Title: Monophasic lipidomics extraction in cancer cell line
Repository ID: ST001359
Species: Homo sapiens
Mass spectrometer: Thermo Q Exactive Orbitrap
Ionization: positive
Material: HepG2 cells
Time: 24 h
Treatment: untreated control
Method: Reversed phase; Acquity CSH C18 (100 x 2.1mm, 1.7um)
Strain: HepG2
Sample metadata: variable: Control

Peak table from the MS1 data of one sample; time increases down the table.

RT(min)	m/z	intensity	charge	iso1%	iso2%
5.61	748.5490	2.2e5	1	41	29
5.62	520.4370	2.2e5	1	39	-
5.63	382.8663	1.6e6	-	-	-
5.63	474.8263	1.2e6	-	-	-
5.63	419.3161	9.7e5	-	-	-
5.63	496.8071	7.3e5	-	-	-
5.63	502.8255	5.3e5	-	-	-
5.63	376.8490	3.9e5	-	-	-
5.63	622.7845	3.2e5	-	-	-
5.63	736.7278	3.1e5	-	-	-
5.65	722.5339	2.2e5	1	39	-
5.65	736.5137	2.1e5	1	44	-
5.65	454.4262	6.3e5	-	-	-
5.69	566.4556	9.0e5	1	33	8
5.70	541.5312	2.4e5	1	39	-
5.71	360.8843	4.2e5	-	-	-
5.71	458.8616	2.6e5	-	-	-
5.71	698.7799	2.3e5	-	-	-
5.72	578.8219	2.1e5	-	-	-
5.75	914.5522	3.0e5	1	57	22
5.77	948.6522	2.3e5	1	28	23
5.78	649.5289	8.8e5	1	43	8
5.78	955.5703	7.8e5	1	67	26
5.78	1004.7198	7.7e5	1	66	24
5.78	939.5964	6.6e5	1	63	20
5.78	1018.7357	4.7e5	1	72	28
5.79	862.5606	1.5e6	1	56	17
5.79	867.5158	9.3e5	1	55	16
5.79	522.3929	3.0e5	1	32	-
5.82	1155.7020	3.3e5	1	63	24
5.83	932.6272	3.0e5	1	74	-
5.84	898.5457	2.4e5	1	49	-
5.87	382.3238	3.7e5	-	-	-
5.88	836.5450	3.8e5	1	57	18
5.88	700.4923	2.5e5	1	36	-
5.88	841.5003	2.6e5	1	52	19
5.89	750.5648	2.1e5	1	49	-
5.90	547.5210	2.1e5	1	41	-
5.90	788.5455	3.2e5	1	44	16
5.91	793.5001	2.7e5	1	44	-
5.92	433.3319	2.1e5	-	-	-
5.94	661.5291	4.4e6	1	42	9
5.95	449.3610	3.0e5	-	-	-
5.96	427.3787	8.8e5	1	29	-
5.97	528.4995	2.2e5	1	37	-
5.97	514.4839	5.5e5	1	35	8
5.97	444.4053	5.3e5	1	29	-
5.98	806.4984	2.1e5	-	-	-
6.00	886.5584	3.0e5	1	54	20
6.01	676.4923	1.4e6	1	41	9
6.01	726.5079	5.8e5	1	48	-
6.04	776.5809	1.3e6	1	46	13
6.04	798.5651	2.6e5	1	48	-
6.05	383.3313	8.5e5	1	28	-
6.05	719.5709	7.6e5	1	41	11
6.05	382.3238	4.5e5	-	-	-
6.05	774.5655	3.6e5	1	45	-
6.05	824.5309	3.0e5	1	49	-
6.07	879.5007	4.2e5	1	51	18
6.08	874.5455	7.3e5	1	52	15
6.09	852.5554	5.4e5	1	57	17
6.09	664.4924	5.4e5	1	40	10
6.15	687.5446	5.7e5	1	40	8
6.15	480.8439	4.4e5	-	-	-
6.16	840.5762	3.7e5	1	49	18
6.16	845.5313	2.7e5	1	49	-
6.17	752.5234	2.1e6	1	49	13
6.17	262.9073	1.3e6	-	-	-
6.17	691.5394	7.6e5	1	41	10
6.17	600.8029	6.1e5	-	-	-
6.18	392.9428	4.9e5	-	-	-
6.22	1140.7374	2.5e5	1	78	33
6.27	263.2695	2.2e5	-	-	-
6.29	776.2333	1.5e6	1	72	56
6.29	812.5447	7.5e5	1	48	-
6.29	817.5000	4.8e5	1	52	-
6.30	382.3233	1.8e6	1	31	-
6.30	364.3127	1.5e6	-	-	-
6.30	365.3196	7.5e5	1	24	-
6.30	608.4660	3.3e5	1	36	-
6.31	604.3354	2.1e5	2	65	-
6.32	1191.6989	3.9e6	1	68	25
6.32	1151.7064	3.6e5	1	56	22
6.32	716.5687	3.3e5	-	-	-
6.32	878.6204	3.2e5	1	59	-
6.32	536.5042	2.4e5	1	47	-
6.32	698.5573	2.2e5	1	52	-
6.33	700.4920	3.1e5	1	44	-
6.33	850.5899	3.0e5	1	50	-
6.33	675.5442	2.1e6	1	41	10
6.33	663.5441	6.0e5	1	41	9
6.33	1161.6581	5.3e5	1	60	27
6.33	828.5547	4.7e5	1	56	14
6.33	832.5137	3.5e5	1	70	26
6.34	717.5545	2.2e6	1	43	10
6.38	850.5447	4.1e5	1	51	-
6.38	855.4995	2.6e5	-	-	-
6.39	380.2799	6.9e5	-	-	-
6.41	339.2894	1.1e6	1	22	-
6.41	710.4760	5.7e5	1	40	15
6.42	843.5149	5.4e6	1	50	15
6.42	385.2739	8.4e5	1	28	-
6.42	854.5695	5.8e5	1	52	17
6.42	859.4887	5.6e5	1	54	18
6.42	985.4556	4.1e5	1	54	20
6.42	743.4835	3.5e5	1	44	-
6.42	738.5285	3.2e5	1	48	-
6.43	750.5646	1.3e6	1	49	11
6.43	782.4973	1.0e6	1	48	13
6.43	821.5335	9.3e5	1	54	16
6.43	865.4968	7.5e5	1	49	21
6.43	908.6378	5.9e5	1	61	19
6.43	905.5155	4.2e5	1	54	16
6.43	922.6537	3.9e5	1	60	19
6.43	803.5214	3.5e5	1	45	-
6.43	963.4737	3.0e5	1	52	17
6.44	900.5600	8.3e5	1	53	19
6.44	447.3469	2.8e5	-	-	-
6.44	804.4795	2.2e5	1	55	-
6.45	732.4822	5.4e5	1	47	-
6.45	462.3610	3.2e5	-	-	-
6.45	445.3345	2.1e5	-	-	-
6.47	702.5066	3.3e6	1	44	-
6.48	828.5536	1.4e6	1	57	-
6.49	878.5691	3.6e6	1	61	18
6.49	878.6192	3.3e6	1	49	14
6.49	697.5243	2.8e6	1	39	10
6.49	795.5022	1.8e6	1	42	10
6.49	1002.5400	1.6e6	1	51	19
6.49	900.6010	1.5e6	1	52	13
6.49	980.5584	8.6e5	1	50	20
6.49	860.6073	6.2e5	1	46	-
6.49	915.4613	5.7e5	1	47	-
6.49	817.4845	5.1e5	1	40	-
6.49	1122.4984	4.6e5	1	60	22
6.49	448.3909	4.2e5	1	31	-
6.49	1035.4187	3.6e5	1	48	-
6.49	909.4453	3.6e5	1	39	-
6.49	536.5022	3.2e5	1	39	-
6.49	1094.4992	2.9e5	1	56	-
6.49	1029.4046	2.6e5	1	49	-
6.49	675.0802	2.6e5	1	43	-
6.49	713.4965	2.2e5	-	-	-
6.50	958.5763	5.4e6	1	54	19
6.50	429.3726	4.7e6	1	35	6
6.50	1013.4369	5.2e5	1	40	-
6.50	1007.4217	3.6e5	1	46	-
6.50	1127.3809	2.8e5	-	-	-
6.50	940.5638	2.3e5	1	47	-
6.50	1116.4829	2.3e5	1	70	-
6.50	740.5224	2.2e5	1	41	-
6.50	535.4964	2.1e5	-	-	-
6.51	492.4771	3.8e5	1	36	-
6.52	303.2253	2.1e5	-	-	-
6.52	338.2328	2.5e5	-	-	-
6.53	1153.7210	3.9e6	1	64	23
6.53	808.5119	1.1e6	1	49	-
6.53	990.6654	3.3e5	1	62	-
6.53	366.3729	2.3e5	-	-	-
6.54	1175.7024	1.7e6	1	62	25
6.54	722.5326	1.1e6	1	42	-
6.54	888.5599	4.0e5	1	52	16
6.54	700.5708	3.0e5	1	48	-
6.54	1197.6844	2.6e5	1	50	-
6.54	693.5526	2.4e5	1	43	-
6.55	747.5156	8.0e5	1	40	12
6.55	758.4724	7.2e5	1	49	-
6.55	878.4318	2.7e5	1	48	-
6.55	791.4816	2.6e5	1	53	-
6.55	830.4936	2.5e5	1	50	-
6.55	848.6370	2.3e5	1	56	-
6.55	785.4734	2.1e5	1	40	-
6.56	764.5434	2.7e6	1	44	14
6.56	769.4986	2.0e6	1	50	13
6.56	311.2579	5.9e5	1	20	-
6.56	383.3307	3.9e5	1	29	-
6.56	686.4741	3.8e5	1	37	-
6.58	834.5915	9.4e5	1	46	17
6.58	856.5750	5.2e5	1	50	15
6.58	776.5783	4.0e5	1	44	-
6.58	800.5186	2.6e5	1	49	-
6.59	750.5045	2.9e5	1	42	-
6.60	864.5749	4.6e5	1	58	25
6.61	798.4648	2.2e6	1	44	11
6.61	820.4473	1.2e6	1	42	10
6.61	1032.3659	3.3e5	1	48	-
6.61	1130.3425	2.7e5	-	-	-
6.61	678.9771	2.1e5	1	54	-
6.62	700.4875	3.2e6	1	39	-
6.62	690.5056	1.3e6	1	40	12
6.62	1038.3822	5.1e5	1	50	-
6.62	918.4235	4.7e5	1	40	-
6.62	1010.3835	4.6e5	1	41	-
6.62	716.4613	3.7e5	1	35	-
6.62	912.4059	2.6e5	1	42	-
6.63	1016.4009	2.9e5	1	52	-
6.65	750.5637	1.9e6	1	46	10
6.66	850.5435	4.1e6	1	49	15
6.66	855.4987	1.9e6	1	44	14
6.66	723.5402	1.7e6	1	43	10
